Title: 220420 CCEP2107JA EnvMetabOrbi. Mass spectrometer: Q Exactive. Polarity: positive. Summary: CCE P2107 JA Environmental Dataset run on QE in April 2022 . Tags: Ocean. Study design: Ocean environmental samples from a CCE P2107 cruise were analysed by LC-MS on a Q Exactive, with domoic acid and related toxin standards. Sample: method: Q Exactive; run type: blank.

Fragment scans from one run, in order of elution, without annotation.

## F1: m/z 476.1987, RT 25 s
91.057:27 149.045:64 167.056:76 221.085:58 225.043:100 239.095:95 281.051:18 295.104:41 299.062:74 369.123:52

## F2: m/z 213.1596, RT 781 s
88.076:5 113.017:4 129.048:55 131.027:17 141.066:7 145.043:100 147.022:9 179.100:19 195.131:59 197.111:30

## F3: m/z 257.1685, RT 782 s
91.893:8 95.016:15 145.105:4 163.115:11 177.934:5 213.142:6 220.906:5 233.923:6 251.925:17 257.168:100
